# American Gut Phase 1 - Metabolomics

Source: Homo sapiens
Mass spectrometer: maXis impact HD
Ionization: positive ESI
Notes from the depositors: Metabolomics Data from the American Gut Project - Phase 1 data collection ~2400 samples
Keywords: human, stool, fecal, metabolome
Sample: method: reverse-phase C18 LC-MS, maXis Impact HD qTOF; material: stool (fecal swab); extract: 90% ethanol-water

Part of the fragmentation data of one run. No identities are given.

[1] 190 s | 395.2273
mz,intensity
89.060,999
133.086,840
177.113,429
144.077,383
166.089,331
188.105,263
221.137,140
210.116,91
155.100,76
254.141,73
384.744,62
243.149,59
239.142,54
124.085,51
393.207,48
87.044,46
102.066,45
199.126,42

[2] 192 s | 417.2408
mz,intensity
89.060,999
133.086,833
177.112,424
166.091,356
188.104,298
144.078,231
210.116,216
221.138,188
155.100,93
232.134,89
124.080,76
199.126,71
134.091,67
80.054,67
131.072,65
254.145,63
406.250,62
102.068,58

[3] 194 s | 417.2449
mz,intensity
133.086,999
177.115,860
89.059,662
188.103,500
199.127,230
166.089,204
168.110,198
195.122,159
415.235,149
102.067,141
232.133,123
276.174,121
221.135,115
415.191,111
396.243,109
371.230,107
254.143,105
155.097,95

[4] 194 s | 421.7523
mz,intensity
89.059,999
133.085,489
177.113,308
87.042,195
103.042,150
188.107,140
131.066,130
199.130,117
147.068,115
221.134,109
155.107,101
103.078,99
419.226,97
109.055,90
162.085,88
144.077,86
406.768,86
210.120,84

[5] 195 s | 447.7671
mz,intensity
89.060,999
133.086,815
439.254,520
144.077,374
188.104,337
177.112,325
254.143,298
166.090,280
232.131,277
439.756,266
221.138,203
210.119,198
428.266,180
436.776,83
90.062,82
251.078,77
178.114,67
417.248,67

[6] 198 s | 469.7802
mz,intensity
89.059,999
133.086,828
461.269,711
188.105,491
177.113,475
210.117,377
461.766,331
144.078,324
166.089,319
254.144,288
232.129,262
450.277,208
199.128,206
221.135,199
458.788,126
277.099,103
462.272,95
111.073,73

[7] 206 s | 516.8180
mz,intensity
133.086,999
89.059,728
177.113,639
155.101,280
102.068,205
221.140,195
199.128,163
243.156,157
80.054,125
87.046,118
134.088,109
146.093,104
175.097,98
178.116,65
168.109,59
181.111,58
265.173,56
124.081,54

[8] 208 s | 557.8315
mz,intensity
89.060,999
557.825,914
549.322,907
133.086,861
177.113,532
549.820,450
232.133,409
546.845,303
254.142,258
550.321,254
188.106,243
210.115,225
298.168,216
276.154,215
166.092,187
144.075,186
547.351,161
124.082,157

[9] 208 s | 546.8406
mz,intensity
133.086,999
89.060,783
177.113,574
166.090,305
221.139,297
188.105,243
545.293,154
199.126,148
265.167,145
87.046,141
210.115,116
134.089,115
254.142,111
232.135,110
131.072,95
155.099,89
243.151,88
287.153,69

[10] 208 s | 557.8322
mz,intensity
133.087,999
89.059,610
549.321,519
557.829,349
177.114,308
166.092,238
144.077,236
210.121,224
549.818,202
221.138,199
276.155,199
199.125,176
102.070,156
188.104,156
155.101,144
546.842,130
547.341,127
232.132,107

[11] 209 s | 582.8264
mz,intensity
582.827,999
133.086,306
579.844,231
89.060,192
571.329,165
580.348,156
571.830,99
232.130,96
579.322,94
188.104,93
580.850,81
177.112,79
254.143,47
221.140,37
144.079,37
134.091,34
298.168,31
210.122,30

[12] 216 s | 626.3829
mz,intensity
623.033,999
89.061,281
133.086,275
624.034,244
177.114,238
221.140,102
541.004,65
155.100,59
124.081,54
199.127,52
265.168,50
146.098,45

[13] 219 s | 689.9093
mz,intensity
689.910,999
133.087,566
89.061,404
177.112,360
687.438,295
678.932,287
681.406,249
687.928,247
681.896,216
298.172,160
166.089,156
221.137,139
679.409,136
682.407,125
144.078,119
386.218,115
688.317,113
591.181,109

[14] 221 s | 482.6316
mz,intensity
133.088,999
89.060,604
177.114,447
144.078,381
166.091,240
188.104,220
80.056,214
102.067,206
124.082,147
221.117,115
210.115,106
199.128,104
146.095,97
243.155,89
437.233,85
221.143,80
87.046,75
168.108,74

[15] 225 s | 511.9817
mz,intensity
89.059,999
133.086,898
215.129,680
221.138,445
177.109,347
188.106,307
155.102,201
166.092,190
80.055,159
199.121,153
131.072,150
269.119,148
144.077,146
124.082,144
87.045,140
479.269,134
259.153,125
125.041,123

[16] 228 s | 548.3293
mz,intensity
133.086,999
177.115,859
89.060,689
124.082,435
102.068,381
155.099,361
221.140,330
199.126,292
80.053,244
188.103,193
87.039,180
134.086,173
131.070,125
265.159,125
342.192,114
192.127,109
283.169,107
250.808,102

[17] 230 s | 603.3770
mz,intensity
215.127,999
259.155,268
567.335,187
603.382,185
585.345,168
89.060,163
303.180,158
133.086,138
347.210,89
216.130,87
586.359,82
568.341,79
189.113,61
304.184,46
115.072,43

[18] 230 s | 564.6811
mz,intensity
89.060,999
133.086,852
177.111,630
221.138,573
102.067,336
155.101,334
188.106,241
80.055,189
199.121,175
146.095,163
243.153,163
124.080,140
232.138,112
117.094,103
175.092,103
168.108,99
398.251,90
134.095,88

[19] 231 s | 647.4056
mz,intensity
215.128,999
647.404,230
89.061,147
259.153,146
303.178,143
629.372,115
216.132,97
347.206,82
611.365,74
630.377,62
125.096,61
285.168,48
133.086,47
612.367,45

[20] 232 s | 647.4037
mz,intensity
215.128,999
647.405,167
259.155,110
89.061,109
303.181,97
133.086,95
216.129,94
611.366,90
629.399,71
630.383,71
629.363,70
347.206,62
241.145,47
197.115,43

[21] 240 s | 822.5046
mz,intensity
822.499,999
215.128,636
259.151,151
133.085,125
303.182,124
87.042,103
134.089,68
171.114,68
189.115,68
471.062,66
131.087,64
285.174,64
787.474,60
217.131,57
211.132,56
233.127,50
538.914,50
89.064,48

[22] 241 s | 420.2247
mz,intensity
283.153,999
343.172,254
223.139,238
135.119,196
163.114,177
301.170,169
135.081,153
284.154,145
344.185,137
145.104,132
84.082,108
89.061,103
184.101,100
215.126,92
235.100,92
255.069,92
370.193,85
320.176,82

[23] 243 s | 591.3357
mz,intensity
591.340,999
89.062,231
133.084,164
177.111,133
287.018,86
150.097,74
419.243,72
589.348,71
176.145,66
207.058,64
268.158,64
482.267,64
509.551,64
332.209,62
149.060,60
153.003,60
200.133,57
277.003,57

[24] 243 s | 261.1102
mz,intensity
261.109,999
214.215,115
238.098,98
200.203,84
225.063,79
141.125,74
189.164,74
149.012,72
168.995,67
136.081,60
243.066,57
185.119,53
164.904,50
213.978,48

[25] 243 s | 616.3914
mz,intensity
229.143,999
616.395,614
265.945,434
245.938,421
393.974,390
287.953,382
540.001,354
246.921,310
89.060,244
475.993,241
247.930,238
289.946,227
273.167,202
599.361,196
133.089,191
230.146,183
183.957,163
212.915,160

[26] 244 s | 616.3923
mz,intensity
616.395,999
229.143,885
180.105,578
245.934,433
269.931,379
599.370,322
89.062,310
265.949,289
290.930,280
243.943,277
581.359,259
133.088,238
227.926,223
393.970,217
287.951,205
361.237,196
272.932,193
156.986,190

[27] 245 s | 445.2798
mz,intensity
445.279,999
199.125,141
443.272,136
171.047,103
443.171,96
251.102,91
165.100,80
197.124,77
438.400,77
442.356,73
380.019,70
242.105,66
295.112,66
191.043,63
277.171,63
419.122,63
159.118,61
401.102,61

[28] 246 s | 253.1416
mz,intensity
253.139,999
104.112,88
244.900,88
240.091,78
221.997,74
231.111,71
173.036,67
193.083,67
149.134,62
166.075,62
171.138,57
247.952,57
236.191,55
84.082,52
229.034,52
246.904,52
249.075,50
219.061,45

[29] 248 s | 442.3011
mz,intensity
143.106,999
425.279,175
442.295,115
144.111,88
89.061,51
345.086,49
177.109,42

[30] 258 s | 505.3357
mz,intensity
505.337,999
89.059,96
328.159,39
145.095,36
257.147,36
448.294,34
167.109,31
111.090,30
184.788,29
475.279,27
148.075,27
166.093,27
484.246,27
164.113,26
291.239,26
376.143,26
503.293,26
376.024,25
